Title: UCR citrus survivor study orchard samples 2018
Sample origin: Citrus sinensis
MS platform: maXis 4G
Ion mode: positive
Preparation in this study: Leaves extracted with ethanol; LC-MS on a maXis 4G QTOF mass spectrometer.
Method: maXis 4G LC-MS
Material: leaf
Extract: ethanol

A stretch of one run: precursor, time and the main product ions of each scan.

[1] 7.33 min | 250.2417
```text
79.0954  26.00
81.1136  32.37
93.1210  19.09
107.1428  13.96
118.9825  57.42
119.1490  11.76
121.1644  9.82
131.1544  13.55
137.0027  100.00
139.1508  9.68
155.0251  44.95
165.0477  66.94
173.0428  16.60
176.1425  6.36
178.2195  6.09
183.0685  54.79
191.0640  7.33
193.0559  14.53
197.1546  7.19
201.0918  53.66
213.2036  6.77
219.1099  49.80
221.0866  6.92
226.1899  6.23
229.0988  8.16
233.2049  6.77
239.1221  8.44
247.1158  6.50
```

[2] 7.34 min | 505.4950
```text
125.0012  9.30
157.1776  2.49
171.0700  23.18
172.0731  3.97
197.0847  3.29
199.0739  4.08
200.0842  2.55
215.1080  5.55
217.0971  4.03
227.1241  5.39
229.2096  3.68
245.1411  5.61
245.2485  3.17
251.1953  5.67
259.2363  3.80
263.1625  9.47
265.2223  4.48
273.1861  3.00
277.2513  2.61
281.2261  18.54
293.2110  2.49
395.4025  2.38
401.3226  3.17
459.4269  11.00
499.4833  2.44
502.5418  2.38
503.4584  3.91
505.4955  100.00
```

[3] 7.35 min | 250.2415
```text
79.0928  11.55
81.1115  10.18
91.1020  10.79
93.1182  13.38
95.1340  34.96
99.1334  6.23
105.1255  18.69
118.9830  46.80
137.0024  100.00
147.1956  15.65
155.0221  48.17
165.0488  22.34
173.0446  35.11
183.0713  40.43
185.0753  8.06
193.0638  17.48
195.1583  6.99
201.0888  72.02
201.1592  6.69
203.1426  6.38
211.0810  14.89
219.1086  31.30
225.7396  10.79
229.0971  19.46
239.1232  11.25
247.1190  12.16
248.1273  6.84
250.2384  15.05
```

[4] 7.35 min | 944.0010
```text
149.0752  33.74
357.4261  3.50
483.5016  100.00
484.5051  21.42
485.5109  3.60
```

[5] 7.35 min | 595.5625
```text
229.2057  17.65
256.2317  2.81
257.1440  3.59
317.3450  4.58
319.3622  2.55
337.3195  2.97
349.3238  5.00
350.3306  4.17
382.2679  4.06
411.2868  3.49
425.3008  2.91
426.3087  3.12
440.3318  8.17
441.3403  11.40
442.3438  4.79
447.3687  3.02
471.4299  3.44
499.4739  3.75
500.4838  4.48
559.5247  7.24
577.5407  6.98
578.5574  3.54
591.7107  2.86
592.7208  8.33
593.5503  10.67
593.6494  4.48
593.7325  5.00
595.5633  100.00
```

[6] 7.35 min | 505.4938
```text
125.0017  16.69
171.0689  31.76
177.1572  3.03
205.1342  3.89
215.1021  7.73
217.0983  2.97
218.2100  3.15
227.1302  7.54
229.2029  5.62
243.2290  5.93
245.1472  7.23
251.1973  4.14
259.2310  6.06
261.1373  2.91
263.1613  5.44
265.2257  3.59
281.1817  3.34
281.2249  19.41
290.3009  3.77
299.2520  5.19
323.3749  4.94
340.2929  2.97
354.2610  2.91
397.3523  2.84
459.4272  7.79
460.4341  3.59
503.4746  5.38
505.4935  100.00
```

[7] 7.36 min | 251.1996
```text
79.0947  12.55
81.1136  31.49
82.1144  6.23
91.1036  9.57
93.1186  18.96
104.9263  5.30
107.1040  8.73
118.9829  33.91
120.9993  6.23
123.1090  6.51
131.1542  6.32
137.0029  79.35
139.0061  5.39
155.0233  41.16
165.0487  50.20
173.0436  25.27
183.0693  32.06
191.0680  9.57
193.0591  10.03
201.0901  48.24
211.0818  20.17
218.1960  5.20
219.1095  47.12
229.0966  14.87
236.2182  14.31
239.1221  5.20
247.1218  32.91
251.2000  100.00
```

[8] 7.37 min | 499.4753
```text
118.9825  13.24
137.0021  24.72
165.0487  37.01
183.0692  28.56
201.0896  19.70
219.1082  19.70
221.1017  12.30
229.0982  8.55
229.2137  7.51
233.2343  8.03
239.1245  7.71
247.1178  6.88
251.2054  6.57
257.1452  20.34
317.3470  31.27
327.3251  6.67
335.3644  36.69
397.3538  6.46
425.4066  11.89
439.4179  8.86
471.4263  23.78
472.4316  18.35
473.4341  6.77
481.4565  12.62
496.6071  14.92
497.5273  7.92
497.6022  6.36
499.4738  100.00
```

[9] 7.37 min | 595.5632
```text
135.1506  4.73
185.2177  4.61
201.0914  8.22
221.2665  5.11
229.2080  44.95
253.0902  4.86
263.1473  4.86
267.2346  6.23
281.2894  4.73
295.1953  4.61
307.2165  6.35
349.3206  5.60
350.3235  6.60
367.0375  4.86
416.3712  6.35
425.9109  5.23
439.4730  5.23
440.3299  4.86
441.3496  17.31
445.4023  5.36
499.4739  8.59
559.5317  14.07
569.4420  4.98
577.5419  10.46
592.7147  10.96
593.5421  29.64
593.7350  7.35
595.5618  100.00
```

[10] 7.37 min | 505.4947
```text
125.0019  16.82
143.0250  3.41
149.9182  3.41
169.0437  4.11
171.0691  29.37
189.0862  4.42
205.1232  3.33
215.1036  7.60
217.1002  5.58
229.1691  4.19
229.2074  8.14
230.2126  6.51
251.2008  7.98
259.2348  16.59
260.2393  4.19
263.1664  10.77
265.2185  4.11
277.3276  9.69
279.1588  3.72
281.2254  10.62
315.1368  3.33
339.3609  4.19
343.2712  3.72
343.3448  4.42
431.4199  3.95
459.4263  13.79
499.4628  4.19
505.4945  100.00
```

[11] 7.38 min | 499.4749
```text
133.1542  3.34
137.0004  3.61
165.0486  12.77
173.0421  3.88
183.0684  16.80
184.1693  5.87
201.0888  7.06
219.1087  4.90
243.2342  5.55
252.2069  5.65
257.1410  4.79
259.2337  5.28
317.3481  29.03
318.3442  4.31
335.3629  15.30
336.3671  4.47
349.3463  4.63
397.3599  3.34
405.4024  3.18
425.3940  4.42
439.4211  3.93
471.4281  25.32
472.4407  6.30
476.4699  3.72
481.4549  8.94
496.5926  3.18
497.5422  4.20
499.4764  100.00
```

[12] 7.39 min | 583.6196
```text
81.1123  54.88
113.1543  35.30
137.1293  35.30
145.1862  48.05
157.1701  33.33
169.1891  60.79
187.1345  48.05
193.1119  44.12
201.1534  34.30
212.1921  39.21
229.2104  39.21
230.2094  33.33
235.2926  44.12
275.0990  35.30
277.2380  38.23
285.3282  43.14
293.2069  41.19
323.3211  48.05
345.4241  58.84
353.3778  34.30
418.3459  38.23
461.4942  40.19
499.4687  43.14
525.6783  39.21
536.5301  37.26
565.5989  100.00
567.5225  38.23
569.7488  37.26
```

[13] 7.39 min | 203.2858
```text
81.1110  48.71
93.1178  100.00
107.1403  37.60
120.1540  32.47
127.0792  32.47
130.1484  29.91
131.1525  30.76
133.1647  24.78
136.8499  40.16
147.1210  44.43
150.1073  28.20
151.1193  29.05
151.1849  35.89
152.1067  63.23
157.1462  29.91
168.1335  37.60
169.1430  35.03
170.1389  35.89
172.1201  37.60
177.1422  30.76
178.2164  35.03
185.1556  60.69
186.1495  40.16
187.1612  26.49
191.1392  39.31
192.1395  70.95
201.1808  24.78
```

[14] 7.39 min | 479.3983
```text
79.0925  3.85
81.1112  8.51
93.1183  20.07
107.1450  4.74
119.1461  4.09
127.0817  9.95
131.1551  4.98
133.1688  4.50
149.0750  100.00
165.0509  14.69
177.2078  9.23
183.0710  7.87
201.0888  4.41
201.1603  10.03
213.1757  3.69
229.2077  16.61
239.1266  6.02
251.2001  76.22
252.2019  23.11
253.2176  4.01
269.2195  19.91
270.2264  7.70
317.3488  10.75
335.3694  8.75
357.4207  3.69
371.2910  4.09
373.3883  4.57
375.4454  5.46
```

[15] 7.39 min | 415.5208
```text
79.0959  25.59
119.1483  39.53
121.1639  22.49
141.0898  29.47
151.1177  31.01
158.0944  23.25
173.0452  34.11
177.7814  30.22
193.0555  24.80
204.2042  27.12
215.1502  24.04
271.1961  24.04
273.2030  27.12
290.2368  33.33
291.2269  33.33
317.3468  24.04
345.3313  24.80
361.2848  25.59
373.2961  24.04
383.4091  40.31
389.2918  100.00
390.2253  26.37
392.2395  24.04
393.8117  35.67
397.3963  28.69
404.3166  36.43
413.3553  24.80
413.3964  34.11
```

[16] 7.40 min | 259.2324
```text
129.1382  0.79
157.1463  0.80
171.1323  0.84
173.1483  1.29
174.1229  0.77
177.1516  1.17
187.1720  1.04
189.1517  2.68
201.1588  2.89
202.1322  1.45
202.1591  0.73
202.1976  0.79
205.1576  3.74
213.1668  2.71
215.1809  0.77
217.1635  3.99
218.1654  0.85
226.1793  0.76
227.1883  6.69
228.1947  1.26
229.1684  18.60
230.1735  2.59
231.1831  0.85
231.2289  0.87
243.1924  2.38
243.2286  1.51
244.2029  3.43
259.2330  100.00
```

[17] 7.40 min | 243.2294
```text
107.1403  6.63
128.1289  5.37
130.1346  3.22
131.1170  21.85
132.1211  7.64
147.1213  4.12
159.1275  14.21
160.1351  4.60
161.1454  6.87
163.0778  3.52
171.1362  3.82
173.1488  12.72
175.1304  7.28
177.1491  3.22
185.1593  3.34
187.1380  21.73
189.1526  48.41
190.1584  5.26
197.1960  3.34
199.1792  3.94
200.1871  3.88
201.1591  27.93
202.1630  4.96
203.1767  4.30
213.1668  4.60
213.2076  3.16
215.1857  7.10
243.2296  100.00
```

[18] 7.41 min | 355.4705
```text
79.0913  20.35
80.0989  22.09
81.1121  100.00
82.1141  22.67
83.0518  19.19
91.1039  51.17
92.1072  27.91
93.1174  22.67
97.1183  21.51
119.1454  71.53
121.1625  34.30
123.1438  20.35
130.1380  26.17
133.1732  55.22
137.1633  21.51
147.1922  44.19
152.0376  18.60
159.1994  23.25
163.1257  30.22
203.1367  38.38
209.2606  22.67
322.2704  18.02
353.3759  18.60
```

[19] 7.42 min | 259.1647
```text
131.0867  0.62
161.1014  1.91
173.1057  0.81
177.1010  1.19
187.0849  0.59
188.0937  0.70
189.1036  4.67
201.1066  4.35
202.0751  0.62
203.0843  1.47
203.1237  1.12
205.1039  6.18
206.1053  0.75
213.1118  1.62
215.1271  1.49
216.0973  0.83
217.1063  4.88
217.1418  1.37
226.1210  0.59
227.1289  6.46
229.1091  19.76
230.1124  1.74
231.1195  0.87
243.1288  1.64
243.1644  2.46
244.1379  3.07
259.1646  100.00
```

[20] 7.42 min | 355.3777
```text
81.0903  18.97
83.1064  7.48
95.1105  19.68
97.1263  13.94
107.1126  7.48
109.1298  16.65
121.1306  6.84
123.1490  16.52
133.1375  6.13
135.1519  7.42
137.1678  15.36
149.1712  11.68
151.1871  7.74
153.1682  7.35
155.1855  18.32
161.1774  6.38
163.1913  8.06
165.2064  16.65
175.1954  10.90
179.2271  8.39
189.2124  10.84
193.2118  6.52
245.2919  67.33
263.3065  100.00
264.3083  20.32
337.3640  45.56
338.3644  7.55
355.3737  10.32
```

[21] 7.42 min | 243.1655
```text
115.0831  5.00
131.0832  36.47
132.0874  6.53
135.1540  2.75
159.0859  14.77
165.1141  2.81
167.1295  3.54
171.0920  3.05
172.0977  4.03
173.1041  3.11
175.0849  15.44
177.1023  3.30
185.1077  5.67
187.0892  21.53
188.0922  5.06
189.1047  44.73
190.1096  8.00
199.1227  3.17
200.0915  3.97
201.1066  21.53
210.1278  2.93
211.1316  4.64
212.1390  3.11
213.1091  9.27
225.1456  2.68
226.9052  2.62
228.1354  3.78
243.1650  100.00
```

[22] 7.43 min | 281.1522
```text
79.0752  13.89
83.1076  13.89
91.0777  15.48
107.1158  11.90
109.1270  15.08
119.1170  23.41
133.0361  13.10
150.1719  13.49
173.0398  9.52
187.0902  17.46
189.1375  13.89
190.0668  9.52
205.2496  10.31
213.0581  9.92
213.0975  11.11
223.1507  19.84
229.0317  11.11
233.2531  16.27
243.1793  9.12
251.1216  19.45
257.1320  12.70
259.1047  14.69
259.1499  13.49
263.3020  9.12
267.1281  5.55
271.2006  6.35
279.3212  12.30
281.1516  100.00
```

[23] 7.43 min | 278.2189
```text
79.0739  3.27
95.1120  6.71
97.0895  3.03
97.1247  7.99
109.1288  5.91
112.0568  3.11
115.0841  3.20
118.0673  4.07
121.1285  3.11
123.1484  5.35
124.0600  2.87
127.0684  3.91
129.0181  3.43
131.0343  21.96
132.0319  2.87
143.0454  5.11
147.0671  7.59
149.0560  5.83
156.0770  21.48
173.0543  2.87
191.0696  3.67
206.1799  7.27
217.0936  2.87
233.0680  3.03
243.1655  3.59
269.7108  7.43
273.0573  2.96
278.2185  100.00
```

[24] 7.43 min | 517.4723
```text
81.0912  5.46
83.1096  3.44
95.1100  10.80
99.1066  5.07
109.1297  11.71
113.1255  3.41
121.1318  13.90
123.1488  9.03
133.1355  7.78
135.1533  5.07
141.1617  3.44
149.1710  9.34
151.1878  6.15
161.1751  7.12
163.1874  5.94
165.2097  5.70
175.1942  6.84
179.2283  5.63
245.2909  35.45
246.2964  10.77
263.3058  100.00
264.3103  24.54
291.2617  4.06
335.3378  3.02
336.3478  3.27
337.3640  28.76
338.3667  10.57
355.3755  6.19
```

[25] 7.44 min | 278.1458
```text
81.0703  6.35
83.0521  6.73
91.0522  6.35
95.0866  7.69
97.9922  6.92
107.0845  8.27
109.1028  11.35
112.9887  6.73
123.0424  6.73
123.1172  6.92
124.9904  7.31
131.0047  7.31
135.1228  11.15
144.0063  6.92
147.0346  10.00
149.0124  18.65
176.1547  8.84
188.0070  7.12
188.0461  6.92
189.0588  9.23
204.0088  7.69
206.1253  6.73
218.0745  8.07
221.1136  11.35
233.0341  14.61
263.2501  9.04
269.1366  15.97
278.1447  100.00
```

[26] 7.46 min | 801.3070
```text
153.1274  5.80
185.0206  7.03
224.9770  4.09
241.0644  4.50
328.1589  3.52
371.1677  5.15
390.0882  5.56
396.1003  3.76
402.1499  3.43
411.0647  14.06
412.0744  4.66
419.1429  6.71
420.1322  6.46
425.0857  4.82
441.1129  19.79
442.1170  8.01
469.1461  5.15
483.2462  8.67
505.2316  4.09
505.9378  3.52
535.1417  3.60
633.1765  4.09
648.1791  4.17
649.1885  6.21
651.1981  4.91
771.2710  7.77
772.2715  7.68
801.3073  100.00
```

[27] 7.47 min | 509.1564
```text
138.0441  4.21
176.9869  5.58
187.1325  4.32
195.0051  6.95
216.0460  5.80
223.0960  6.11
229.0875  5.16
237.1421  4.43
251.0682  79.25
252.0701  9.17
265.0814  48.58
266.0799  7.80
269.0810  15.38
278.1147  4.21
281.0803  100.00
282.0798  21.18
282.1830  4.85
298.1114  4.11
299.0915  13.90
300.0972  8.43
313.2721  5.27
315.0800  5.37
367.1770  10.43
371.1122  5.16
381.0865  4.11
506.2309  18.02
507.2690  28.98
507.3108  9.59
```

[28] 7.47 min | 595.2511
```text
93.0696  4.39
149.1006  4.39
184.0283  4.39
229.0878  8.10
245.0341  5.07
259.1028  4.78
337.1465  16.10
349.1462  14.05
350.1447  7.51
363.2221  5.36
365.1405  10.44
368.1514  5.17
397.1554  4.97
398.0978  6.44
401.1355  4.88
412.0771  8.00
437.1987  4.59
439.2138  6.24
440.1091  11.12
441.1141  9.85
453.1510  7.12
460.1940  6.15
499.2134  6.15
547.2007  4.78
577.2458  5.46
592.4070  9.27
593.4100  6.05
595.2507  100.00
```

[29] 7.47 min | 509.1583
```text
121.1018  6.46
123.1174  3.68
133.0060  3.59
176.9944  7.99
194.9986  11.04
231.0542  4.40
239.2324  4.22
251.0673  41.75
252.0678  4.67
253.1106  3.50
265.0818  22.17
267.1127  3.59
269.0518  3.77
281.0797  100.00
281.1358  4.13
282.0817  11.67
299.0888  26.12
300.0962  5.12
311.1275  3.50
313.2708  15.62
314.2654  6.10
315.0558  4.58
356.1080  4.58
433.2275  3.86
436.1170  4.49
465.1996  6.46
506.2369  12.21
507.2690  68.95
```

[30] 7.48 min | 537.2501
```text
111.1092  5.01
135.1167  10.54
160.0888  4.71
165.0537  5.43
245.0739  5.01
251.0746  7.57
259.0966  9.11
265.0552  4.71
279.2245  5.22
281.0823  24.88
282.0788  9.72
283.0519  4.61
299.0938  9.01
312.1526  4.61
313.0394  6.14
313.2348  5.12
325.0738  4.91
328.0523  4.61
371.0740  11.36
385.1333  6.65
386.1128  5.94
401.0579  6.65
401.1239  100.00
403.1306  11.26
419.1755  6.14
488.2190  5.32
507.5035  6.35
535.2493  4.81
```

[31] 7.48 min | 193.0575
```text
107.0508  37.84
115.0316  27.03
132.0052  18.02
133.0594  29.74
135.0468  61.28
138.1529  14.42
139.8732  24.33
143.0252  71.19
152.0291  88.28
154.0722  30.64
161.0349  44.14
166.0795  27.93
168.0571  20.72
169.9422  24.33
170.0382  100.00
171.0306  30.64
171.0789  25.22
179.0311  39.65
187.0044  21.62
187.0599  47.75
191.0534  16.21
193.0576  80.18
```

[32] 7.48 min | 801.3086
```text
94.0635  9.56
147.0038  10.93
149.1326  11.75
153.1312  12.29
213.0836  10.38
259.0920  23.23
267.0735  13.11
317.1825  11.47
321.0652  12.29
346.2181  10.93
346.2599  10.66
379.0495  12.57
411.0717  21.31
483.2518  19.40
499.1995  21.31
507.1669  10.93
509.6014  10.38
511.2891  12.02
521.1946  11.20
530.3490  12.29
552.1440  10.11
603.1519  11.20
677.9586  10.11
697.0706  9.84
717.4202  11.47
771.2766  9.84
799.4207  10.38
801.3086  100.00
```

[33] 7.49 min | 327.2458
```text
183.1290  8.37
185.1044  2.87
189.1078  3.31
203.0876  2.77
211.1307  3.60
213.1100  4.43
214.1143  3.07
217.1056  3.02
227.1339  3.16
228.1355  3.31
229.1072  3.55
237.1553  3.02
239.1328  21.61
240.1374  6.08
241.1129  12.41
241.1504  4.77
243.1678  3.07
253.1479  5.26
254.1586  3.70
255.1326  7.01
256.1401  3.55
269.1553  2.63
271.1667  21.12
272.1687  2.53
281.1421  2.63
285.1857  12.89
297.1901  18.20
327.2455  100.00
```

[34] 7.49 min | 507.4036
```text
124.9708  15.87
171.0239  29.42
177.0423  5.22
195.0559  22.53
197.0266  5.22
199.0248  7.43
217.0408  6.66
227.0621  8.33
229.1491  5.33
245.0805  6.22
251.1346  40.62
259.1620  10.55
263.1008  11.54
265.1527  12.88
269.1482  13.99
281.1531  80.57
282.1574  11.99
299.1756  5.33
313.3568  21.53
367.2112  6.66
425.2897  8.10
459.3051  8.99
459.3391  8.33
460.3019  5.88
504.4821  9.32
504.9506  5.33
505.3636  100.00
507.4023  93.46
```

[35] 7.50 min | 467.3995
```text
87.0670  14.60
135.1531  20.81
149.0359  20.50
152.1941  10.87
155.0477  36.96
161.1740  15.22
228.9839  11.80
230.1463  11.80
239.1522  11.80
276.6936  13.05
289.2043  13.35
297.2371  11.18
313.3616  100.00
314.3620  18.63
315.1355  13.05
323.3559  29.20
324.3423  17.08
336.6960  11.18
337.2522  11.80
349.2918  11.18
354.3834  11.18
362.1363  19.87
393.3439  21.12
402.2727  11.49
432.4276  12.42
449.3874  18.32
450.3897  14.28
465.3650  40.06
```

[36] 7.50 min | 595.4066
```text
97.0953  18.26
163.0826  18.26
185.0698  17.35
210.1863  17.35
213.1140  19.18
229.1364  19.18
233.1003  18.26
237.1586  19.18
263.1199  35.62
275.1450  18.26
282.1577  39.26
287.1303  20.54
316.1640  23.29
318.2758  18.26
337.2452  17.81
338.2359  31.05
350.2389  21.01
371.2766  24.21
379.2791  17.81
441.2365  20.09
476.2736  22.83
483.2645  18.26
499.3412  23.29
592.5697  44.75
593.2526  20.09
593.3867  28.76
593.5927  18.73
595.4118  100.00
```

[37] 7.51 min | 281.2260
```text
97.1165  7.39
103.0592  11.32
121.1615  6.23
145.0993  7.39
147.1924  5.54
156.1790  5.31
191.0644  7.39
193.0620  7.62
199.0745  8.54
203.1237  4.39
217.1904  4.39
227.1789  10.16
237.2227  9.01
239.2913  9.01
243.2944  8.54
247.1281  5.54
256.7291  6.46
258.2179  7.16
263.1891  12.47
271.2676  14.32
279.3046  12.01
281.2269  100.00
```

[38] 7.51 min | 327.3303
```text
155.1692  4.50
173.2250  3.34
183.1751  15.31
203.1343  3.78
211.1852  4.64
213.1654  3.63
216.1894  3.56
217.1623  4.57
223.1985  3.99
227.1946  4.14
229.1754  6.60
231.1821  3.34
239.1944  37.82
240.2013  4.93
241.1755  18.87
242.1802  3.41
244.2444  3.34
245.2140  6.02
253.2183  9.44
255.1981  14.00
259.2293  5.66
270.2191  5.08
271.2394  33.81
273.2542  5.66
285.2629  34.40
286.2674  6.38
297.2729  18.21
327.3319  100.00
```

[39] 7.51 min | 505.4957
```text
133.1712  4.97
171.0693  12.65
172.0770  7.98
198.0883  4.56
201.1523  4.77
217.0984  5.80
217.1622  5.39
217.1988  5.70
227.1202  4.87
245.2565  4.46
251.2043  15.75
259.2332  26.32
260.2460  7.67
263.1641  4.97
265.2209  14.92
277.2494  4.25
281.2294  33.28
299.2499  7.25
324.3800  4.35
367.3387  4.77
391.3389  4.87
392.3884  4.77
459.4292  19.27
461.4309  6.63
463.8990  4.35
503.4801  4.97
503.5151  6.84
505.4948  100.00
```

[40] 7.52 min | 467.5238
```text
81.1104  8.94
99.0352  7.73
125.0066  10.39
127.0768  15.94
141.0973  8.22
152.1270  9.42
159.1271  8.70
165.1338  8.45
193.1827  10.63
201.1938  9.66
221.2704  10.63
229.2058  15.45
246.2566  10.87
251.2034  13.28
264.2523  10.39
302.1707  7.97
330.3359  8.94
353.3147  11.11
359.2861  8.70
361.2279  11.35
388.3174  7.97
397.3975  8.94
397.7646  7.97
415.4998  11.35
421.3962  8.45
442.8018  10.39
449.5062  13.05
465.4888  100.00
```

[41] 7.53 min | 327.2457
```text
84.9823  2.91
109.1314  3.17
159.0897  5.75
183.1284  5.22
199.1648  3.04
203.0864  4.82
211.1293  8.72
213.1122  4.10
217.1068  6.28
222.1379  3.37
227.1294  9.19
229.1083  3.57
235.1336  4.03
239.1325  16.20
240.1384  6.94
241.1107  8.39
251.1315  3.90
253.1491  5.95
255.1323  8.79
259.1662  11.83
271.1691  20.95
272.1830  4.63
283.1367  3.04
285.1870  20.75
286.1892  8.13
297.1907  17.52
303.2166  3.17
327.2464  100.00
```

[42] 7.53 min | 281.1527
```text
84.1172  14.28
103.1228  13.51
108.0038  10.04
123.0759  16.99
125.1564  10.04
138.0755  11.58
147.0123  10.81
153.1701  11.20
164.0847  15.06
165.1149  13.90
175.0849  12.35
177.0996  11.20
178.2205  12.35
179.1501  14.28
186.0981  14.28
209.0993  12.35
215.0855  15.44
217.0930  13.90
218.1288  11.58
221.1447  12.35
228.1042  14.28
259.1663  9.65
260.1969  16.99
262.1833  12.35
266.1210  13.51
274.1275  15.44
279.3087  11.97
281.1556  100.00
```

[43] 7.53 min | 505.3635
```text
124.9655  5.02
129.1043  4.42
141.1259  4.42
147.1553  6.83
171.0255  14.16
205.1014  4.62
205.1167  4.82
227.0661  4.72
229.1522  10.85
243.1637  5.12
245.0831  7.73
245.1785  6.23
249.1702  4.42
251.1324  28.61
259.1633  19.18
263.0975  7.43
265.1489  11.85
266.1514  4.52
281.1516  25.10
299.1653  7.73
313.3669  5.22
323.2672  5.12
333.2631  4.52
345.3329  5.82
459.3135  18.07
460.3183  10.14
503.3814  7.83
505.3615  100.00
```

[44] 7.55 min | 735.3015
```text
81.0677  29.30
191.0737  17.42
211.0170  17.94
281.0850  18.74
327.0870  93.95
328.0873  14.77
337.0666  16.88
339.0753  19.26
389.0801  15.83
404.1109  15.04
425.0873  17.94
431.0678  15.31
431.1328  22.17
463.2104  100.00
464.2133  24.01
473.1181  14.77
489.1194  18.99
504.1451  15.31
505.2284  23.49
511.0977  15.56
563.1553  71.78
564.1613  25.07
599.1761  47.24
600.1794  19.26
601.2352  23.74
671.2690  16.36
671.2991  17.68
699.2758  36.40
```

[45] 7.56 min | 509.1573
```text
123.0418  5.55
123.1168  21.37
128.1107  6.49
195.0033  7.56
211.2073  8.73
245.0133  5.31
246.1305  5.55
251.0718  87.01
252.0685  10.16
255.2322  25.98
265.0878  24.56
267.0922  6.26
269.0627  8.86
281.0787  100.00
282.0769  15.11
283.0874  5.79
283.2256  4.96
299.0864  15.47
312.2874  26.56
319.1813  5.19
339.2954  10.98
348.1893  6.14
359.0760  14.40
460.1908  6.85
467.1917  5.90
484.1763  5.55
506.2334  24.08
507.2420  10.16
```

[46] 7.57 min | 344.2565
```text
81.0298  6.85
82.9442  3.72
85.0657  2.67
95.0895  3.37
115.0592  5.92
125.0590  8.25
137.0594  4.53
177.0172  3.49
193.0506  6.74
203.1019  3.95
205.0302  2.67
227.0725  3.72
229.0848  3.02
233.0490  4.53
241.1409  4.30
243.0952  4.06
243.1741  14.98
261.1758  4.30
272.1598  3.25
293.1267  3.25
299.0981  2.90
305.1660  4.30
308.1090  6.27
312.0775  6.39
314.3640  3.95
315.0944  4.64
331.0519  3.72
344.2578  100.00
```

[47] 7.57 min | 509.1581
```text
229.0872  18.21
239.2367  16.25
249.1051  10.18
251.0660  64.65
252.0725  11.79
253.0784  10.00
255.2310  25.71
265.0894  45.70
266.0891  18.21
267.0976  11.25
269.0768  10.89
281.0797  100.00
282.0840  46.61
299.0870  22.33
300.0915  9.28
312.2940  54.98
313.2892  8.39
331.2711  10.00
339.2923  49.10
340.2938  15.00
344.0323  8.22
359.0820  10.00
360.0853  10.71
376.1173  8.93
386.0916  11.79
395.1888  8.22
467.1985  12.14
506.2296  35.01
```

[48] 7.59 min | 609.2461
```text
215.0308  27.05
216.0419  5.47
280.1268  3.31
281.0790  66.50
282.0807  21.57
299.0888  20.02
300.0973  3.56
349.1386  6.92
351.1579  100.00
352.1598  24.28
```

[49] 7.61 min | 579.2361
```text
193.0495  6.72
215.0327  36.82
251.0683  48.00
252.0713  8.92
269.0793  8.12
349.1404  9.70
351.1578  100.00
352.1587  26.42
577.2003  3.56
```

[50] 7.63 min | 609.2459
```text
193.0487  3.99
215.0309  29.79
280.1351  3.51
281.0782  69.82
281.1215  3.89
281.1432  3.75
282.0817  11.54
299.0895  22.78
349.1375  6.97
351.1566  100.00
352.1603  31.05
353.1612  4.95
```

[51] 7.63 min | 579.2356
```text
193.0499  4.73
214.0226  6.98
215.0314  40.97
216.0338  6.77
229.0882  4.73
251.0682  57.42
252.0730  6.87
269.0724  5.53
349.1400  11.38
351.1090  6.93
351.1558  100.00
352.1575  33.52
353.1586  8.16
```
